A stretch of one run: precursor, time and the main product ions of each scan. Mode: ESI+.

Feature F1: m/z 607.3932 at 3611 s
383.140 (4), 439.203 (32), 495.265 (100), 551.328 (28), 607.391 (2)

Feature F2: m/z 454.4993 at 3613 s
142.110 (12), 198.210 (38), 296.336 (62), 300.373 (31), 324.367 (21), 352.438 (45), 366.424 (10), 398.425 (20), 424.654 (10), 437.532 (100)

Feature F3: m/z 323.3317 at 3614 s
95.111 (21), 99.121 (9), 111.143 (45), 125.157 (32), 137.135 (32), 139.166 (20), 151.154 (18), 165.196 (13), 209.225 (8), 305.343 (100)

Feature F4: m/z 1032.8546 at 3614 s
184.071 (4), 281.247 (14), 309.278 (100), 310.280 (4), 311.296 (4), 337.310 (54), 370.404 (43), 524.280 (3), 608.672 (3), 878.109 (3)

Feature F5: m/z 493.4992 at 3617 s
367.359 (5), 409.496 (6), 435.520 (9), 437.509 (6), 448.458 (9), 451.313 (5), 457.518 (13), 461.539 (7), 475.466 (100), 476.460 (10)

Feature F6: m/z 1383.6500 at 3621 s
798.839 (41), 799.700 (100), 1016.860 (38), 1017.962 (53), 1018.913 (41), 1180.177 (39), 1199.110 (34), 1218.364 (45), 1325.214 (31), 1366.156 (59)

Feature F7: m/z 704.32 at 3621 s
168.950 (4), 184.073 (23), 257.747 (3), 313.276 (3), 318.840 (3), 453.425 (3), 532.441 (3), 684.305 (3), 704.321 (100)

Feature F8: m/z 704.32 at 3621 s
184.072 (33), 313.276 (19), 392.265 (100), 563.404 (18), 643.721 (13), 644.841 (7), 667.804 (7), 685.736 (23), 686.630 (50), 687.505 (14)

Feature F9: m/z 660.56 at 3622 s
269.247 (7), 287.336 (10), 339.352 (68), 361.334 (10), 405.240 (3), 600.870 (3), 624.941 (3), 625.646 (20), 642.756 (35), 643.612 (100)

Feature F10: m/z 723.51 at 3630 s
184.037 (23), 371.084 (62), 372.055 (28), 373.076 (38), 663.504 (40), 664.487 (100), 667.520 (33), 704.720 (21), 705.785 (62), 706.520 (51)

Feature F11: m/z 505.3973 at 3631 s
123.152 (6), 137.093 (8), 151.179 (10), 295.333 (6), 337.396 (7), 351.323 (9), 435.341 (6), 469.489 (12), 486.581 (10), 487.562 (100)

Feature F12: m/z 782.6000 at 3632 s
389.329 (8), 390.347 (27), 391.333 (30), 392.322 (44), 393.312 (41), 394.285 (18), 641.578 (100), 723.542 (5), 763.671 (4), 764.639 (18)

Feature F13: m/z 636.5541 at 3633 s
283.356 (3), 296.284 (2), 323.339 (3), 337.282 (27), 339.309 (29), 578.704 (3), 580.381 (4), 601.588 (100), 618.726 (61), 619.600 (94)

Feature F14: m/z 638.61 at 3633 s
283.263 (99), 284.266 (3), 311.294 (100), 312.297 (3), 638.602 (40)

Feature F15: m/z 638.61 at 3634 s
283.296 (85), 311.335 (100), 328.362 (3), 356.375 (4), 603.617 (2), 620.679 (5), 621.573 (2)

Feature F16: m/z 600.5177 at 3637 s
262.264 (1), 355.301 (2), 383.347 (100), 411.397 (13), 439.424 (78), 582.648 (4), 583.591 (2)

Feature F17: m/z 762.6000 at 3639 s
184.065 (100), 185.036 (4), 294.284 (13), 340.115 (3), 577.553 (18), 620.671 (3), 621.611 (21), 638.698 (5), 663.504 (3), 744.804 (3)

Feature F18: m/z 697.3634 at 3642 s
223.155 (2), 305.326 (18), 323.300 (100), 340.023 (28), 641.721 (2), 677.316 (2), 678.329 (3), 679.044 (5), 679.768 (12), 680.432 (73)

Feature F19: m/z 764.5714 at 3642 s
102.127 (100), 124.999 (2), 184.073 (75), 185.076 (18), 186.077 (7), 294.314 (10), 295.318 (8), 365.340 (11), 491.698 (1), 579.535 (2)

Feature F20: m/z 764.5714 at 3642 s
184.071 (64), 185.066 (19), 186.167 (6), 365.414 (47), 508.433 (6), 579.532 (100), 663.399 (14), 706.496 (7), 721.569 (6), 746.772 (9)

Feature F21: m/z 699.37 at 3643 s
305.337 (17), 323.341 (66), 342.018 (20), 426.393 (13), 453.371 (13), 454.438 (13), 475.328 (15), 680.841 (14), 681.710 (70), 682.352 (100)

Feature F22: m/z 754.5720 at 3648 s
271.326 (1), 294.359 (2), 363.332 (26), 364.315 (10), 391.681 (8), 392.343 (100), 392.952 (4), 613.646 (3), 736.681 (18)

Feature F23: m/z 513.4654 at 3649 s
145.128 (4), 159.185 (4), 173.105 (26), 187.228 (4), 201.128 (100), 202.105 (7), 219.104 (7), 243.172 (11), 495.491 (11), 496.518 (10)

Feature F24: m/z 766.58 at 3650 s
184.109 (71), 365.319 (44), 366.331 (59), 378.298 (56), 392.341 (86), 406.340 (92), 581.683 (51), 625.691 (65), 748.630 (100), 749.616 (38)

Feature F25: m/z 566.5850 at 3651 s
267.286 (46), 281.300 (54), 282.290 (40), 299.302 (22), 300.330 (18), 309.324 (61), 310.322 (49), 327.331 (20), 548.601 (100), 549.545 (67)

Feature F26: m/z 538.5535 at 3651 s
95.085 (4), 183.174 (15), 239.237 (100), 267.268 (87), 284.295 (14), 300.326 (4), 312.326 (6), 323.330 (7), 520.544 (37), 538.553 (66)

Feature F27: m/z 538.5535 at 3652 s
183.173 (8), 239.230 (91), 267.296 (100), 272.311 (11), 284.308 (19), 300.323 (22), 312.364 (10), 323.354 (10), 520.622 (91), 521.587 (10)

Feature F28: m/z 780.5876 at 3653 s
294.365 (3), 364.395 (1), 389.339 (40), 390.322 (3), 392.270 (100), 392.941 (3), 418.345 (1), 512.315 (2), 639.572 (6), 762.652 (14)

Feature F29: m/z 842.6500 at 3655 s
184.042 (49), 185.037 (10), 185.999 (5), 495.448 (2), 655.602 (2), 656.792 (4), 657.593 (100), 719.665 (4), 744.755 (1), 824.834 (3)

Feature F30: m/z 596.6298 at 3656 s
296.341 (5), 368.453 (3), 538.657 (4), 560.726 (8), 561.576 (8), 577.694 (4), 578.725 (100), 579.691 (43)

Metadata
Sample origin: Homo sapiens
Acquired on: LTQ Orbitrap Velos
Study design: Primary human microvascular endothelial cells were infected with icMERS-CoV or mock-treated, and lipids were profiled over a 0 to 48 h time course. The design compares infected cells with time-matched mock controls to capture the host lipidome response.
Time: 36 h
Method: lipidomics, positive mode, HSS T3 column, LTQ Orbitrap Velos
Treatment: icMERS-CoV infection
Extract: MPLEx chloroform phase (lipids)
Material: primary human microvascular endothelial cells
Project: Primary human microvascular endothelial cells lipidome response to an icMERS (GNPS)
